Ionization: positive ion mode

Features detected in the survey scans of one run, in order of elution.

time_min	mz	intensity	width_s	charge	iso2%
11.39	532.346	5.6e1	6	-	-
11.39	569.242	3.3e1	5	-	-
11.39	498.322	3.0e1	4	-	-
11.39	733.299	2.6e1	6	-	-
11.41	482.329	7.9e1	7	1	-
11.41	696.425	5.4e1	5	1	-
11.41	355.281	4.6e1	4	-	-
11.41	140.995	2.1e1	3	-	-
11.41	111.984	1.8e1	6	-	-
11.41	113.011	1.7e1	6	-	-
11.42	337.275	6.6e1	7	-	-
11.42	560.376	3.5e1	5	-	-
11.42	369.154	1.7e1	3	-	-
11.42	482.321	7.2e1	6	1	-
11.42	143.959	2.8e1	11	-	-
11.43	560.178	6.0e1	6	-	-
11.43	300.979	2.5e1	7	-	-
11.44	1051.608	3.8e1	3	-	-
11.44	281.091	2.7e1	5	-	-
11.44	247.055	2.1e1	4	-	-
11.45	229.049	8.6e1	5	-	-
11.45	1063.426	6.7e1	5	1	-
11.45	500.281	6.2e1	2	-	-
11.45	241.200	4.4e1	4	-	-
11.45	443.178	2.6e1	5	-	-
11.46	241.197	6.0e1	5	-	-
11.46	471.253	3.9e1	4	-	-
11.46	992.533	3.5e1	3	-	-
11.46	155.008	3.5e1	4	-	-
11.46	211.038	2.5e1	7	-	-
11.46	533.716	2.3e1	5	-	-
11.46	557.177	2.0e1	3	-	-
11.47	507.269	7.2e1	3	-	-
11.47	1067.417	4.4e1	3	-	-
11.47	562.179	4.4e1	6	-	-
11.47	991.488	3.8e1	5	-	-
11.48	531.215	1.7e1	4	-	-
11.48	529.255	8.6e1	4	-	-
11.48	336.267	6.3e1	6	-	-
11.48	993.511	2.6e1	2	-	-
11.48	130.963	2.5e1	4	-	-
11.49	1026.575	5.8e1	5	-	-
11.49	534.208	5.0e1	7	-	-
11.49	1004.529	3.5e1	3	-	-
11.49	1037.478	2.7e1	5	-	-
11.50	1038.462	4.8e1	5	-	-
11.50	461.278	4.6e1	4	-	-
11.50	392.183	3.8e1	5	-	-
11.50	1055.513	1.6e1	5	-	-
11.51	501.272	4.6e1	4	-	-
11.51	532.217	3.8e1	4	-	-
11.51	410.195	2.9e1	6	-	-
11.51	115.966	2.0e1	7	-	-
11.53	559.183	6.8e1	2	-	-
11.53	1079.512	3.2e1	6	-	-
11.53	539.757	2.9e1	4	-	-
11.53	526.273	5.0e1	3	-	-
11.53	540.755	4.6e1	6	-	-
11.54	1061.638	7.6e1	4	-	-
11.54	502.323	4.7e1	7	-	-
11.54	1122.589	4.4e1	4	-	-
11.54	806.948	4.4e1	6	-	-
11.54	1080.528	4.4e1	4	1	-
11.54	574.247	3.1e1	6	-	-
11.54	1020.581	2.9e1	6	-	-
11.54	413.220	2.8e1	4	-	-
11.54	1049.565	2.6e1	4	-	-
11.54	623.264	1.7e1	5	-	-
11.55	288.629	7.5e1	7	-	-
11.55	1066.618	4.0e1	2	-	-
11.55	576.263	4.0e1	5	-	-
11.55	808.460	3.6e1	3	-	-
11.55	154.983	3.2e1	3	-	-
11.55	1027.605	2.3e1	4	-	-
11.55	1098.592	2.1e1	3	-	-
11.55	104.106	1.9e1	6	-	-
11.56	619.259	8.4e1	6	-	-
11.56	547.793	6.4e1	4	-	-
11.56	289.134	3.4e1	6	-	-
11.56	634.214	3.0e1	4	-	-
11.56	279.638	2.5e1	6	-	-
11.56	1063.622	2.5e1	3	-	-
11.56	184.076	2.0e1	6	-	-
11.56	278.119	2.0e1	5	-	-
11.56	567.712	1.8e1	6	-	-
11.57	992.607	5.9e1	4	-	-
11.57	1087.540	3.4e1	4	-	-
11.57	1050.539	2.8e1	2	-	-
11.57	1156.546	2.6e1	5	-	-
11.57	337.166	2.6e1	4	-	-
11.57	622.251	2.1e1	5	-	-
11.58	632.195	7.8e1	8	-	-
11.58	637.201	5.6e1	7	-	-
11.58	602.256	4.5e1	6	-	-
11.58	1152.513	3.2e1	5	-	-
11.59	113.963	4.5e1	8	-	-
11.59	545.783	8.9e1	7	-	-
11.59	561.285	5.6e1	2	-	-
11.59	596.305	4.9e1	5	-	-
11.61	431.190	4.4e1	5	-	-
